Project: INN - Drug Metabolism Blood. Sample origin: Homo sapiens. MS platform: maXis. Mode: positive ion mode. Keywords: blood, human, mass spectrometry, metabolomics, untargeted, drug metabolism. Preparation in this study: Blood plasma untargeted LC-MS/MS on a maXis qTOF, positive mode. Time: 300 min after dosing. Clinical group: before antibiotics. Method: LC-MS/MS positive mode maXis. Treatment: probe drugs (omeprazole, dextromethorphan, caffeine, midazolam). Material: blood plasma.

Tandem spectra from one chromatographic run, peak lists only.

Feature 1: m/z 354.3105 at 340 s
77.0036 -- 0.10 / 85.0978 -- 0.07 / 89.0427 -- 0.07
99.0630 -- 0.08 / 107.0543 -- 0.10 / 113.0756 -- 0.12
115.0535 -- 0.06 / 117.0726 -- 0.07 / 127.0949 -- 0.06
127.1517 -- 0.09 / 131.0943 -- 0.11 / 135.0857 -- 0.08
137.0970 -- 0.08 / 225.2061 -- 0.07 / 259.2115 -- 0.06
272.1630 -- 0.07 / 295.2771 -- 0.13 / 313.2281 -- 0.07
313.3031 -- 0.25 / 331.3043 -- 1.00 / 332.3076 -- 0.17
349.3198 -- 0.18

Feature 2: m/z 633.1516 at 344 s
213.1847 -- 0.02 / 224.0680 -- 0.04 / 225.0657 -- 0.03
274.1028 -- 0.02 / 297.0641 -- 0.02 / 299.0797 -- 0.05
318.3243 -- 0.03 / 322.9543 -- 0.02 / 331.1067 -- 0.06
343.0985 -- 0.04 / 355.0676 -- 0.05 / 357.0717 -- 0.03
360.0323 -- 0.02 / 371.1086 -- 0.04 / 373.1139 -- 0.05
383.3307 -- 0.03 / 447.1293 -- 0.03 / 566.3596 -- 0.02
570.4603 -- 0.03 / 619.3765 -- 0.02 / 630.4978 -- 0.03
633.1535 -- 1.00

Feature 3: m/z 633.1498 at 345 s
218.0903 -- 0.02 / 223.0670 -- 0.05 / 225.0633 -- 0.03
239.0020 -- 0.02 / 269.1565 -- 0.03 / 284.8128 -- 0.03
299.0851 -- 0.03 / 301.0634 -- 0.03 / 313.1592 -- 0.02
315.1273 -- 0.02 / 329.2080 -- 0.02 / 344.1082 -- 0.04
357.0674 -- 0.05 / 358.0553 -- 0.03 / 359.0370 -- 0.04
371.0981 -- 0.06 / 372.1006 -- 0.03 / 373.1025 -- 0.09
376.0762 -- 0.02 / 447.1074 -- 0.03 / 595.3676 -- 0.03
633.1545 -- 1.00

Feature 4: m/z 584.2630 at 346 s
211.0858 -- 0.01 / 225.1025 -- 0.01 / 227.1187 -- 0.03
240.1268 -- 0.01 / 269.1065 -- 0.02 / 271.1083 -- 0.02
271.1455 -- 0.01 / 286.1324 -- 0.19 / 287.1369 -- 0.03
297.1244 -- 0.02 / 298.1292 -- 0.01 / 299.1402 -- 1.00
300.1439 -- 0.17 / 301.1467 -- 0.02 / 511.2399 -- 0.01
569.2409 -- 0.01 / 582.2487 -- 0.01 / 584.2633 -- 0.32

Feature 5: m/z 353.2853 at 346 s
97.0995 -- 0.06 / 99.0605 -- 0.07 / 101.0407 -- 0.05
131.0876 -- 0.07 / 153.0950 -- 0.06 / 168.0380 -- 0.08
181.0831 -- 0.08 / 183.8677 -- 0.08 / 189.1639 -- 0.07
191.9056 -- 0.06 / 209.0844 -- 0.07 / 242.8504 -- 0.05
249.1465 -- 0.06 / 260.0224 -- 0.08 / 284.8149 -- 0.07
285.2818 -- 0.10 / 313.2810 -- 0.09 / 331.3092 -- 0.18
332.3097 -- 0.08 / 349.3185 -- 0.05 / 351.2281 -- 0.09
353.2804 -- 1.00

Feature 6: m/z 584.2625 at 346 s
211.0885 -- 0.01 / 227.1175 -- 0.02 / 271.1104 -- 0.01
271.1447 -- 0.01 / 284.1182 -- 0.01 / 286.1324 -- 0.16
287.1367 -- 0.03 / 297.1237 -- 0.04 / 298.1301 -- 0.01
299.1403 -- 1.00 / 300.1439 -- 0.17 / 301.1455 -- 0.02
582.2469 -- 0.02 / 584.2623 -- 0.34

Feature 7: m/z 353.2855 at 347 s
77.0016 -- 0.08 / 89.0399 -- 0.06 / 103.0568 -- 0.07
113.0320 -- 0.07 / 113.0779 -- 0.08 / 156.1633 -- 0.06
179.1067 -- 0.07 / 245.2233 -- 0.08 / 257.0944 -- 0.06
293.0089 -- 0.06 / 296.1462 -- 0.06 / 309.2142 -- 0.07
313.2967 -- 0.28 / 331.3067 -- 0.35 / 332.3126 -- 0.08
333.2878 -- 0.05 / 351.2168 -- 0.06 / 351.2510 -- 0.04
351.3405 -- 0.06 / 353.2833 -- 1.00

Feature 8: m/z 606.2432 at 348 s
263.1091 -- 0.04 / 264.1252 -- 0.03 / 265.1296 -- 0.03
276.1311 -- 0.03 / 277.1294 -- 0.10 / 278.1385 -- 0.11
291.1143 -- 0.04 / 308.1124 -- 0.08 / 309.1222 -- 1.00
310.1256 -- 0.17 / 317.0787 -- 0.03 / 319.1050 -- 0.05
321.1229 -- 0.39 / 322.1245 -- 0.13 / 533.2133 -- 0.09
547.2349 -- 0.04 / 548.2352 -- 0.04 / 561.1928 -- 0.04
591.2299 -- 0.04 / 603.4114 -- 0.04 / 604.2158 -- 0.05
606.2477 -- 0.69

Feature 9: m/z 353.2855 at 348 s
75.0256 -- 0.05 / 77.0058 -- 0.07 / 89.0397 -- 0.06
107.0560 -- 0.07 / 111.0624 -- 0.06 / 113.0771 -- 0.06
129.0736 -- 0.06 / 131.0888 -- 0.14 / 145.1074 -- 0.07
147.0798 -- 0.04 / 238.1520 -- 0.06 / 275.2412 -- 0.06
277.1771 -- 0.04 / 286.8438 -- 0.07 / 293.2580 -- 0.05
313.2957 -- 0.18 / 317.3131 -- 0.06 / 331.3064 -- 0.07
333.3123 -- 0.04 / 351.2218 -- 0.04 / 351.2646 -- 0.07
353.2871 -- 1.00

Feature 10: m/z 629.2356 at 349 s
121.0657 -- 0.04 / 225.9888 -- 0.04 / 267.0108 -- 0.07
276.1373 -- 0.04 / 283.1120 -- 0.06 / 299.1389 -- 0.09
300.1432 -- 0.08 / 321.1261 -- 0.06 / 331.0722 -- 0.06
331.1045 -- 1.00 / 332.1075 -- 0.12 / 333.1059 -- 0.06
343.1058 -- 0.45 / 343.7827 -- 0.05 / 344.1120 -- 0.04
353.7823 -- 0.04 / 357.0793 -- 0.05 / 463.1858 -- 0.04
564.3943 -- 0.04 / 585.2890 -- 0.04 / 600.2531 -- 0.04
629.2312 -- 0.65

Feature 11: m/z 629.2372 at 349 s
121.0139 -- 0.05 / 162.9990 -- 0.05 / 184.0790 -- 0.05
229.0956 -- 0.05 / 293.2035 -- 0.05 / 299.1204 -- 0.07
331.0586 -- 0.05 / 331.1024 -- 1.00 / 332.1045 -- 0.35
333.1075 -- 0.07 / 333.8244 -- 0.04 / 343.1035 -- 0.18
355.1999 -- 0.04 / 359.2105 -- 0.04 / 361.1241 -- 0.04
370.9262 -- 0.04 / 372.1077 -- 0.06 / 415.2386 -- 0.05
445.0963 -- 0.05 / 502.9952 -- 0.04 / 627.2529 -- 0.07
629.2307 -- 0.43

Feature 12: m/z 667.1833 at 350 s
284.7956 -- 0.09 / 331.1048 -- 0.08 / 343.0998 -- 0.08
552.3313 -- 0.08 / 565.2146 -- 0.09 / 572.1521 -- 0.14
591.1559 -- 0.08 / 603.1783 -- 0.08 / 629.1808 -- 0.18
629.2589 -- 0.11 / 631.1613 -- 1.00 / 632.1687 -- 0.48
633.1782 -- 0.12 / 643.6142 -- 0.10 / 649.1802 -- 0.10
661.1582 -- 0.08 / 663.1425 -- 0.10 / 663.1702 -- 0.09
664.1536 -- 0.10 / 664.4573 -- 0.08 / 665.1760 -- 0.13
667.1864 -- 0.36

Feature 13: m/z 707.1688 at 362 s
225.0487 -- 0.04 / 243.0840 -- 0.05 / 268.9124 -- 0.04
274.8716 -- 0.04 / 295.1173 -- 0.04 / 322.0201 -- 0.04
340.7569 -- 0.04 / 355.2132 -- 0.04 / 356.0168 -- 0.04
358.0471 -- 0.06 / 369.7857 -- 0.05 / 373.1073 -- 0.04
423.3230 -- 0.04 / 466.0740 -- 0.04 / 469.3221 -- 0.04
533.2554 -- 0.04 / 536.7585 -- 0.05 / 574.5769 -- 0.04
616.6577 -- 0.04 / 637.2244 -- 0.05 / 705.5278 -- 0.04
707.1680 -- 1.00

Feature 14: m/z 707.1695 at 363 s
196.8682 -- 0.02 / 208.0390 -- 0.02 / 286.8311 -- 0.02
330.1762 -- 0.03 / 332.8244 -- 0.02 / 344.0184 -- 0.02
372.1036 -- 0.02 / 373.1092 -- 0.03 / 402.0586 -- 0.02
417.0367 -- 0.03 / 429.0915 -- 0.05 / 432.1011 -- 0.02
445.1237 -- 0.02 / 447.1187 -- 0.04 / 539.7607 -- 0.02
540.6238 -- 0.02 / 543.8159 -- 0.02 / 617.6469 -- 0.02
655.1607 -- 0.02 / 704.5934 -- 0.03 / 705.5155 -- 0.03
707.1674 -- 1.00

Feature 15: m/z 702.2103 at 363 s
208.0325 -- 0.17 / 223.0648 -- 0.44 / 224.0652 -- 0.20
281.0493 -- 0.31 / 285.0118 -- 0.26 / 297.0928 -- 0.20
298.0877 -- 0.31 / 299.0656 -- 0.53 / 355.0728 -- 1.00
358.0639 -- 0.15 / 359.0342 -- 0.60 / 371.1056 -- 0.71
371.7943 -- 0.19 / 372.1053 -- 0.36 / 373.0948 -- 0.31
429.0922 -- 0.34 / 445.1202 -- 0.61 / 446.1213 -- 0.24
448.0672 -- 0.16 / 539.6714 -- 0.24 / 629.3345 -- 0.18
698.9496 -- 0.15

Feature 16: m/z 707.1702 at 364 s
167.0572 -- 0.02 / 190.9068 -- 0.03 / 224.0687 -- 0.06
230.8824 -- 0.02 / 286.0889 -- 0.04 / 297.0804 -- 0.02
351.8076 -- 0.03 / 355.0776 -- 0.05 / 357.0763 -- 0.04
361.0227 -- 0.02 / 371.1044 -- 0.03 / 371.1648 -- 0.04
373.1056 -- 0.07 / 429.0829 -- 0.03 / 430.0907 -- 0.02
431.0966 -- 0.06 / 444.8065 -- 0.03 / 448.1247 -- 0.04
517.3644 -- 0.03 / 566.2186 -- 0.03 / 647.4763 -- 0.03
707.1696 -- 1.00

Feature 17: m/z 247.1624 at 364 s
98.9611 -- 0.05 / 123.8817 -- 0.04 / 124.0872 -- 1.00
125.0909 -- 0.12 / 128.9657 -- 0.03 / 148.0894 -- 0.18
165.1117 -- 0.05 / 190.1183 -- 0.03 / 194.8754 -- 0.02
204.8653 -- 0.03 / 206.1425 -- 0.12 / 230.8938 -- 0.02

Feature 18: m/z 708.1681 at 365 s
239.2402 -- 0.09 / 268.8237 -- 0.06 / 285.8100 -- 0.06
347.1436 -- 0.06 / 352.8114 -- 0.05 / 357.0664 -- 0.06
357.0960 -- 0.05 / 375.1012 -- 0.05 / 384.9640 -- 0.10
397.3463 -- 0.05 / 410.7578 -- 0.05 / 448.1094 -- 0.09
449.1021 -- 0.05 / 513.6048 -- 0.05 / 540.9711 -- 0.05
572.6485 -- 0.05 / 633.3110 -- 0.06 / 645.6085 -- 0.06
647.4493 -- 0.05 / 676.5874 -- 0.08 / 682.0007 -- 0.05
708.1750 -- 1.00

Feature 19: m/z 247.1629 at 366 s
124.0570 -- 0.04 / 124.0875 -- 1.00 / 125.0898 -- 0.15
148.0883 -- 0.11 / 150.9646 -- 0.05 / 165.1121 -- 0.08
186.8300 -- 0.03 / 189.1128 -- 0.03 / 206.1381 -- 0.04
217.8810 -- 0.04 / 236.8975 -- 0.05

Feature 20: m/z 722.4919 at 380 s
246.9429 -- 0.02 / 253.9013 -- 0.02 / 309.2489 -- 0.02
322.0612 -- 0.02 / 381.0056 -- 0.02 / 383.1396 -- 0.03
384.7397 -- 0.02 / 439.2070 -- 0.03 / 458.7058 -- 0.02
487.6876 -- 0.02 / 495.2681 -- 0.02 / 551.3246 -- 0.03
557.8820 -- 0.02 / 607.3854 -- 0.08 / 629.7344 -- 0.02
663.4573 -- 0.12 / 664.4478 -- 0.08 / 665.4581 -- 0.03
678.8417 -- 0.02 / 685.3660 -- 0.04 / 685.4389 -- 1.00
686.4385 -- 0.23

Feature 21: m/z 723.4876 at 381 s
136.0507 -- 0.01 / 284.8139 -- 0.02 / 341.7732 -- 0.02
383.1381 -- 0.02 / 428.1357 -- 0.02 / 439.2026 -- 0.03
440.2135 -- 0.02 / 495.2717 -- 0.03 / 551.3288 -- 0.04
552.3347 -- 0.02 / 607.3887 -- 0.05 / 608.3857 -- 0.03
663.4507 -- 0.13 / 664.4612 -- 0.06 / 665.4466 -- 0.02
685.3426 -- 0.04 / 685.4350 -- 1.00 / 686.4417 -- 0.32
687.4432 -- 0.04 / 703.4586 -- 0.02 / 721.6042 -- 0.02
721.8264 -- 0.01

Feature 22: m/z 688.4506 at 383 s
90.9764 -- 0.02 / 138.9021 -- 0.02 / 180.8999 -- 0.01
187.9927 -- 0.01 / 216.9198 -- 0.01 / 260.1407 -- 0.02
306.8155 -- 0.01 / 340.7814 -- 0.01 / 341.1608 -- 0.01
381.2964 -- 0.01 / 491.1175 -- 0.01 / 598.2355 -- 0.01
625.9788 -- 0.01 / 668.4913 -- 0.02 / 684.3596 -- 0.01
685.3256 -- 0.03 / 685.4349 -- 1.00 / 685.6940 -- 0.02
686.3601 -- 0.01 / 686.4390 -- 0.62 / 686.5496 -- 0.01
688.4424 -- 0.03

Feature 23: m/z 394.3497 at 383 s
190.8984 -- 0.08 / 255.9921 -- 0.05 / 275.0793 -- 0.08
291.1577 -- 0.07 / 322.2648 -- 0.10 / 322.9036 -- 0.10
333.1687 -- 0.13 / 369.9955 -- 0.06 / 379.3091 -- 0.07
392.3147 -- 0.11 / 394.3490 -- 1.00

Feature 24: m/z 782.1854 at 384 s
107.9712 -- 0.07 / 124.0910 -- 0.17 / 125.0896 -- 0.09
184.0747 -- 0.24 / 190.8980 -- 0.08 / 264.9709 -- 0.07
355.0644 -- 0.13 / 357.0633 -- 0.10 / 358.0773 -- 0.13
373.1067 -- 0.10 / 379.0096 -- 0.12 / 391.1916 -- 0.07
402.7239 -- 0.09 / 429.0926 -- 0.08 / 432.1110 -- 0.07
452.8860 -- 0.08 / 478.8312 -- 0.08 / 523.1212 -- 0.07
552.2708 -- 0.08 / 610.5264 -- 0.08 / 663.4836 -- 0.09
782.1884 -- 1.00

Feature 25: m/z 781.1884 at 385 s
184.0717 -- 0.06 / 277.1430 -- 0.04 / 283.0518 -- 0.05
301.0591 -- 0.04 / 304.8244 -- 0.04 / 336.8113 -- 0.04
342.0157 -- 0.04 / 342.7749 -- 0.06 / 355.0687 -- 0.05
356.0706 -- 0.05 / 358.0747 -- 0.04 / 371.0993 -- 0.03
372.1060 -- 0.03 / 374.0867 -- 0.04 / 448.1188 -- 0.07
506.7446 -- 0.04 / 570.6407 -- 0.04 / 592.0139 -- 0.04
613.6823 -- 0.03 / 648.8414 -- 0.03 / 677.5691 -- 0.04
781.1884 -- 1.00

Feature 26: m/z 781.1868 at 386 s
116.1068 -- 0.12 / 148.9859 -- 0.07 / 184.0724 -- 0.17
223.0642 -- 0.13 / 264.8471 -- 0.09 / 284.8162 -- 0.08
292.9599 -- 0.06 / 297.0879 -- 0.05 / 344.1160 -- 0.05
352.8155 -- 0.05 / 356.0698 -- 0.07 / 357.0683 -- 0.09
378.7580 -- 0.06 / 400.7209 -- 0.07 / 446.1263 -- 0.06
504.1235 -- 0.09 / 505.1048 -- 0.08 / 509.4456 -- 0.05
662.5945 -- 0.06 / 778.2292 -- 0.06 / 779.2242 -- 0.07
781.1906 -- 1.00

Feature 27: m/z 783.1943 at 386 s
123.0891 -- 0.07 / 124.0904 -- 0.10 / 184.0708 -- 0.21
193.0164 -- 0.07 / 223.8610 -- 0.07 / 265.0238 -- 0.07
284.8147 -- 0.09 / 285.8252 -- 0.08 / 304.9823 -- 0.06
308.8063 -- 0.07 / 331.9848 -- 0.06 / 335.0549 -- 0.06
342.7695 -- 0.12 / 356.0697 -- 0.13 / 373.0825 -- 0.09
414.2620 -- 0.06 / 456.6552 -- 0.09 / 607.3961 -- 0.10
637.1126 -- 0.07 / 663.4541 -- 0.08 / 729.7990 -- 0.06
781.1855 -- 1.00

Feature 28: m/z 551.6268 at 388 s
80.9478 -- 0.30 / 82.9456 -- 0.12 / 178.8808 -- 0.09
184.8916 -- 0.13 / 206.8951 -- 0.11 / 216.8882 -- 0.10
216.9195 -- 0.09 / 218.9279 -- 0.14 / 282.0621 -- 0.11
282.3025 -- 0.13 / 294.9316 -- 0.11 / 299.3527 -- 0.14
308.8930 -- 0.11 / 323.8828 -- 0.16 / 338.9588 -- 0.09
344.7731 -- 0.14 / 355.1418 -- 0.11 / 389.1065 -- 0.09
512.4374 -- 0.10 / 549.4427 -- 0.11 / 549.8488 -- 0.13
551.6331 -- 1.00

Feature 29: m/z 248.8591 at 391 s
80.9483 -- 0.19 / 82.9443 -- 0.06 / 124.0881 -- 1.00
125.0882 -- 0.13 / 131.9386 -- 0.07 / 165.1142 -- 0.13
207.1385 -- 0.06 / 247.1653 -- 0.04 / 247.2527 -- 0.06

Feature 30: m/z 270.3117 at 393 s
80.9478 -- 0.70 / 90.9759 -- 0.87 / 97.1021 -- 0.82
124.0876 -- 0.60 / 125.1343 -- 0.70 / 132.9938 -- 1.00
189.1128 -- 0.57 / 190.1145 -- 0.72 / 213.0134 -- 0.75
246.0113 -- 0.57 / 268.2794 -- 0.82

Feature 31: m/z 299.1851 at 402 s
80.9462 -- 0.07 / 158.0035 -- 0.07 / 215.8905 -- 0.07
232.9968 -- 0.05 / 297.2460 -- 0.13 / 299.1857 -- 1.00

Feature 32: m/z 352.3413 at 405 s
76.0325 -- 0.09 / 77.0265 -- 0.09 / 88.0796 -- 0.08
93.0386 -- 0.08 / 101.0745 -- 0.13 / 115.0920 -- 0.09
127.0953 -- 0.12 / 161.1349 -- 0.08 / 163.9718 -- 0.08
184.8918 -- 0.09 / 222.8405 -- 0.08 / 245.2163 -- 0.12
259.2542 -- 0.07 / 287.2798 -- 0.09 / 310.2816 -- 0.07
311.3155 -- 0.14 / 327.2891 -- 0.09 / 329.3231 -- 1.00
330.3304 -- 0.21 / 331.3346 -- 0.13 / 350.1807 -- 0.19
352.3387 -- 0.37

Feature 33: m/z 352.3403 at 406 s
75.0271 -- 0.13 / 105.0703 -- 0.12 / 125.1338 -- 0.07
129.1099 -- 0.11 / 137.0572 -- 0.11 / 146.1098 -- 0.13
153.1566 -- 0.09 / 158.9406 -- 0.07 / 179.1499 -- 0.08
195.9688 -- 0.08 / 203.1870 -- 0.08 / 216.9280 -- 0.08
218.9282 -- 0.08 / 220.0691 -- 0.13 / 226.9514 -- 0.09
228.2204 -- 0.07 / 270.8772 -- 0.07 / 284.9133 -- 0.11
329.3262 -- 1.00 / 330.3196 -- 0.18 / 350.1490 -- 0.08
352.3423 -- 0.40

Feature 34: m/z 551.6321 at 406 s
107.9603 -- 0.09 / 142.9389 -- 0.11 / 156.9986 -- 0.10
164.0307 -- 0.11 / 166.0887 -- 0.10 / 213.8122 -- 0.09
216.9253 -- 0.09 / 299.3499 -- 0.17 / 319.1094 -- 0.09
321.1571 -- 0.09 / 329.8541 -- 0.08 / 340.7838 -- 0.11
354.9901 -- 0.09 / 372.9210 -- 0.11 / 383.0099 -- 0.08
471.8530 -- 0.11 / 480.3675 -- 0.10 / 491.2851 -- 0.10
492.2487 -- 0.15 / 505.9793 -- 0.11 / 513.3986 -- 0.10
551.6306 -- 1.00

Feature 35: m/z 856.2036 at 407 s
276.7976 -- 0.08 / 285.0009 -- 0.10 / 313.2724 -- 0.09
343.7524 -- 0.08 / 349.8391 -- 0.09 / 351.8034 -- 0.08
352.9057 -- 0.11 / 355.0699 -- 0.10 / 358.0744 -- 0.08
369.7849 -- 0.08 / 388.9016 -- 0.08 / 398.9111 -- 0.10
401.1354 -- 0.09 / 458.6818 -- 0.08 / 460.9077 -- 0.09
517.0085 -- 0.09 / 520.7115 -- 0.09 / 526.6788 -- 0.08
661.7070 -- 0.08 / 691.7030 -- 0.08 / 854.5862 -- 0.09
856.2072 -- 1.00

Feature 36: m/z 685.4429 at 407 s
91.9732 -- 0.04 / 158.9592 -- 0.05 / 190.9056 -- 0.05
266.0247 -- 0.06 / 284.9133 -- 0.07 / 296.1017 -- 0.05
297.0070 -- 0.04 / 328.9232 -- 0.05 / 329.0851 -- 0.04
346.8715 -- 0.04 / 400.2593 -- 0.05 / 407.1122 -- 0.05
418.3563 -- 0.06 / 421.0216 -- 0.05 / 514.9832 -- 0.06
626.3828 -- 0.06 / 632.7291 -- 0.05 / 651.2205 -- 0.05
662.9863 -- 0.04 / 683.4189 -- 0.04 / 683.4642 -- 0.06
685.4377 -- 1.00

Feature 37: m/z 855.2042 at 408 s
188.9356 -- 0.05 / 198.9792 -- 0.05 / 205.0867 -- 0.04
223.0645 -- 0.11 / 224.0634 -- 0.05 / 234.0211 -- 0.05
256.0273 -- 0.05 / 331.1866 -- 0.05 / 333.2012 -- 0.06
355.0715 -- 0.07 / 356.0738 -- 0.18 / 357.0692 -- 0.11
358.0665 -- 0.06 / 359.0622 -- 0.06 / 371.1120 -- 0.12
373.1006 -- 0.05 / 386.6872 -- 0.05 / 429.0971 -- 0.09
518.8165 -- 0.05 / 522.6362 -- 0.04 / 817.2542 -- 0.05
855.2054 -- 1.00

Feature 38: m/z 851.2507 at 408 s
147.0622 -- 0.10 / 225.0466 -- 0.14 / 284.0561 -- 0.12
287.0124 -- 0.14 / 297.0939 -- 0.17 / 298.0857 -- 0.20
299.0383 -- 0.10 / 299.0660 -- 0.11 / 341.0189 -- 0.13
355.0703 -- 0.67 / 356.0668 -- 0.21 / 357.0710 -- 0.24
359.0264 -- 0.16 / 371.1037 -- 1.00 / 372.1036 -- 0.19
374.0683 -- 0.10 / 374.0965 -- 0.13 / 421.9948 -- 0.09
431.0907 -- 0.09 / 445.1238 -- 0.10 / 447.1035 -- 0.14
828.5123 -- 0.10

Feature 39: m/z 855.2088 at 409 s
167.0520 -- 0.10 / 190.9013 -- 0.07 / 206.8966 -- 0.06
223.0616 -- 0.11 / 224.0624 -- 0.09 / 281.0496 -- 0.06
344.7677 -- 0.06 / 352.8988 -- 0.08 / 362.0300 -- 0.08
372.0891 -- 0.06 / 373.0989 -- 0.22 / 429.0833 -- 0.08
430.0898 -- 0.07 / 437.2125 -- 0.08 / 445.1215 -- 0.25
453.8991 -- 0.06 / 481.7888 -- 0.07 / 504.1115 -- 0.09
576.6358 -- 0.08 / 686.5362 -- 0.08 / 687.3094 -- 0.07
855.2011 -- 1.00

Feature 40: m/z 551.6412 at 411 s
80.9481 -- 0.26 / 123.0552 -- 0.11 / 138.1842 -- 0.10
181.0855 -- 0.20 / 184.0031 -- 0.16 / 190.9026 -- 0.16
196.8601 -- 0.09 / 198.8622 -- 0.10 / 216.9252 -- 0.40
222.8316 -- 0.10 / 239.2438 -- 0.16 / 244.8420 -- 0.13
259.0569 -- 0.13 / 260.8193 -- 0.15 / 356.7312 -- 0.13
358.8572 -- 0.14 / 381.2989 -- 0.12 / 386.7871 -- 0.14
423.7174 -- 0.18 / 494.1889 -- 0.14 / 549.3520 -- 0.17
551.6366 -- 1.00

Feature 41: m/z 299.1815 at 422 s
118.0902 -- 0.16 / 148.0860 -- 0.12 / 158.1927 -- 0.13
184.8885 -- 0.14 / 221.0883 -- 0.08 / 235.0526 -- 0.09
252.8795 -- 0.05 / 254.1777 -- 0.10 / 282.2853 -- 0.08
297.2968 -- 0.09 / 299.1823 -- 1.00

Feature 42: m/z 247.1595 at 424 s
80.9413 -- 0.03 / 124.0884 -- 1.00 / 125.0909 -- 0.11
137.9669 -- 0.04 / 148.0864 -- 0.05 / 178.0107 -- 0.01
189.0926 -- 0.02 / 189.1086 -- 0.03 / 199.9796 -- 0.02
206.1428 -- 0.12

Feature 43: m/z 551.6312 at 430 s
80.9478 -- 0.16 / 90.9802 -- 0.09 / 132.9885 -- 0.12
175.0352 -- 0.11 / 184.0575 -- 0.09 / 190.9052 -- 0.07
195.0745 -- 0.07 / 207.0675 -- 0.07 / 216.9211 -- 0.24
228.9227 -- 0.09 / 231.0968 -- 0.13 / 240.8295 -- 0.08
254.8332 -- 0.09 / 278.9274 -- 0.07 / 299.3419 -- 0.07
308.8175 -- 0.07 / 316.8596 -- 0.17 / 342.8771 -- 0.06
384.0102 -- 0.08 / 385.8345 -- 0.12 / 520.5931 -- 0.07
551.6279 -- 1.00

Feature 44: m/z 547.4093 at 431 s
80.9479 -- 0.58 / 158.9621 -- 0.38 / 206.9013 -- 0.26
208.8903 -- 0.70 / 209.0133 -- 0.34 / 216.9319 -- 0.58
218.8908 -- 0.23 / 223.9781 -- 0.31 / 226.9529 -- 0.25
227.9880 -- 0.23 / 305.1425 -- 1.00 / 309.0238 -- 0.36
314.7614 -- 0.27 / 321.1256 -- 0.25 / 353.8019 -- 0.26
443.1737 -- 0.34 / 493.9974 -- 0.43 / 501.3857 -- 0.29
505.9194 -- 0.26 / 513.0156 -- 0.26 / 531.2869 -- 0.26
545.3985 -- 0.35

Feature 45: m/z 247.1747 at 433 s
80.9482 -- 0.02 / 124.0884 -- 1.00 / 125.0898 -- 0.12
129.9454 -- 0.02 / 132.9875 -- 0.06 / 148.0864 -- 0.10
165.1111 -- 0.03

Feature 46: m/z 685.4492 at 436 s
156.9792 -- 0.87 / 190.9041 -- 1.00 / 213.0374 -- 0.62
214.8992 -- 0.48 / 296.9070 -- 0.67 / 318.2470 -- 0.79
323.8896 -- 0.71 / 352.8079 -- 0.48 / 352.9079 -- 0.58
379.9204 -- 0.77 / 382.0414 -- 0.50 / 391.2386 -- 0.56
391.8336 -- 0.62 / 420.8450 -- 0.58 / 451.8904 -- 0.71
478.8796 -- 0.65 / 478.9926 -- 0.73 / 488.3890 -- 0.62
513.0303 -- 0.62 / 643.2021 -- 0.63 / 647.3834 -- 0.60
683.4271 -- 0.90

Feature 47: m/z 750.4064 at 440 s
80.9468 -- 0.07 / 226.9394 -- 0.07 / 243.8440 -- 0.06
289.9012 -- 0.06 / 321.1366 -- 0.06 / 328.9849 -- 0.06
331.1443 -- 0.11 / 335.0662 -- 0.07 / 412.1690 -- 0.07
412.8510 -- 0.07 / 430.9220 -- 0.06 / 562.2035 -- 0.08
612.8546 -- 0.06 / 677.3364 -- 0.07 / 693.3618 -- 0.16
694.3483 -- 0.07 / 709.3849 -- 1.00 / 710.3849 -- 0.64
711.2786 -- 0.07 / 711.3833 -- 0.58 / 712.3771 -- 0.31
713.3764 -- 0.08

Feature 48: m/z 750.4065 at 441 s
158.9644 -- 0.07 / 172.9793 -- 0.06 / 215.0189 -- 0.05
218.9290 -- 0.08 / 242.8487 -- 0.06 / 247.1793 -- 0.07
248.8600 -- 0.06 / 254.0923 -- 0.05 / 351.1826 -- 0.05
387.2033 -- 0.07 / 412.8649 -- 0.06 / 444.8483 -- 0.06
471.1595 -- 0.07 / 580.0049 -- 0.06 / 693.3491 -- 0.16
694.3661 -- 0.09 / 696.3627 -- 0.07 / 709.3807 -- 1.00
710.3806 -- 0.58 / 711.3829 -- 0.48 / 712.3284 -- 0.06
712.3770 -- 0.31

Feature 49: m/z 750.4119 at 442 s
80.9500 -- 0.04 / 208.8907 -- 0.04 / 216.9249 -- 0.09
219.0939 -- 0.09 / 220.0951 -- 0.05 / 254.8179 -- 0.04
258.9930 -- 0.04 / 269.0975 -- 0.04 / 298.8696 -- 0.04
299.0243 -- 0.04 / 319.0318 -- 0.04 / 331.1442 -- 0.04
471.1467 -- 0.04 / 654.3199 -- 0.06 / 693.3428 -- 0.11
694.3547 -- 0.09 / 695.3640 -- 0.06 / 708.8840 -- 0.05
709.3787 -- 1.00 / 710.3837 -- 0.47 / 711.3798 -- 0.60
712.3917 -- 0.14

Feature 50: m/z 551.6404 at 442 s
80.9464 -- 0.46 / 145.0295 -- 0.36 / 158.9661 -- 0.32
177.0391 -- 0.25 / 184.8894 -- 0.33 / 216.9226 -- 0.45
261.0643 -- 0.28 / 269.9638 -- 0.34 / 276.9866 -- 0.30
278.9539 -- 0.25 / 298.3430 -- 1.00 / 300.7626 -- 0.30
314.8756 -- 0.38 / 346.9070 -- 0.25 / 352.8788 -- 0.25
359.2015 -- 0.24 / 374.9083 -- 0.30 / 379.9598 -- 0.25
412.9696 -- 0.26 / 413.8793 -- 0.32 / 457.0338 -- 0.32
549.0770 -- 0.32

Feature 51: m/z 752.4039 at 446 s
136.0486 -- 0.05 / 216.9346 -- 0.04 / 218.9106 -- 0.04
219.0994 -- 0.04 / 242.8515 -- 0.05 / 255.8246 -- 0.05
332.0585 -- 0.05 / 410.8437 -- 0.04 / 451.1273 -- 0.04
458.9218 -- 0.04 / 510.0060 -- 0.05 / 631.4252 -- 0.04
653.3246 -- 0.10 / 693.3469 -- 0.24 / 695.3497 -- 0.09
696.3647 -- 0.04 / 709.3811 -- 1.00 / 710.3846 -- 0.40
711.3735 -- 0.59 / 712.3903 -- 0.24 / 713.3907 -- 0.05
750.4131 -- 0.05

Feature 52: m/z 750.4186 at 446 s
148.1170 -- 0.05 / 158.9661 -- 0.05 / 199.0172 -- 0.05
216.9328 -- 0.08 / 299.0394 -- 0.05 / 307.9189 -- 0.06
310.8224 -- 0.05 / 332.1539 -- 0.10 / 413.2790 -- 0.05
471.1494 -- 0.14 / 472.1575 -- 0.05 / 473.1537 -- 0.14
487.1844 -- 0.05 / 521.2269 -- 0.05 / 638.2967 -- 0.06
693.3509 -- 0.22 / 694.3839 -- 0.08 / 709.3786 -- 1.00
710.3851 -- 0.71 / 711.3848 -- 0.56 / 712.3837 -- 0.25
713.3814 -- 0.08

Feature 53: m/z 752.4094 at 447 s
158.9657 -- 0.09 / 206.8940 -- 0.05 / 216.9145 -- 0.05
219.0938 -- 0.06 / 226.9493 -- 0.07 / 331.1488 -- 0.04
334.1435 -- 0.04 / 387.2047 -- 0.06 / 405.2585 -- 0.04
413.1273 -- 0.04 / 489.1846 -- 0.05 / 540.8818 -- 0.04
655.3265 -- 0.05 / 693.3484 -- 0.11 / 694.3604 -- 0.07
709.3799 -- 1.00 / 710.1999 -- 0.05 / 710.2733 -- 0.05
710.3927 -- 0.52 / 711.3062 -- 0.06 / 711.3783 -- 0.56
712.3808 -- 0.21

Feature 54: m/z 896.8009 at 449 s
148.9776 -- 0.19 / 158.9665 -- 0.11 / 174.9437 -- 0.11
184.8896 -- 0.15 / 218.9189 -- 0.12 / 226.9506 -- 1.00
271.9789 -- 0.15 / 336.9353 -- 0.15 / 358.9671 -- 0.12
362.9247 -- 0.13 / 365.2371 -- 0.13 / 427.8772 -- 0.11
437.8398 -- 0.12 / 438.8411 -- 0.11 / 520.8473 -- 0.16
543.1618 -- 0.12 / 558.8512 -- 0.16 / 560.8795 -- 0.13
592.9076 -- 0.12 / 608.8792 -- 0.13 / 624.8627 -- 0.18
760.8336 -- 0.13

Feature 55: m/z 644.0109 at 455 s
174.9589 -- 0.08 / 178.8924 -- 0.19 / 206.8944 -- 0.08
235.8703 -- 0.09 / 237.8398 -- 0.07 / 249.9082 -- 0.09
267.8573 -- 0.09 / 270.9014 -- 0.09 / 294.1553 -- 0.10
365.7875 -- 0.09 / 436.0872 -- 0.13 / 487.1829 -- 0.09
491.2524 -- 0.11 / 533.1625 -- 0.09 / 539.7399 -- 0.09
542.8820 -- 0.09 / 557.3052 -- 0.08 / 569.8596 -- 0.13
601.7136 -- 0.09 / 604.9720 -- 0.09 / 621.0112 -- 0.12
644.0104 -- 1.00

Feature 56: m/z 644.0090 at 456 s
133.0867 -- 0.09 / 153.0125 -- 0.08 / 179.8636 -- 0.07
215.9204 -- 0.09 / 218.8744 -- 0.11 / 224.9434 -- 0.09
256.0786 -- 0.09 / 257.7650 -- 0.09 / 318.8687 -- 0.05
339.9955 -- 0.08 / 383.8337 -- 0.06 / 452.8702 -- 0.14
535.6671 -- 0.05 / 581.1112 -- 0.07 / 602.7202 -- 0.09
603.1140 -- 0.05 / 640.3008 -- 0.05 / 644.0135 -- 1.00
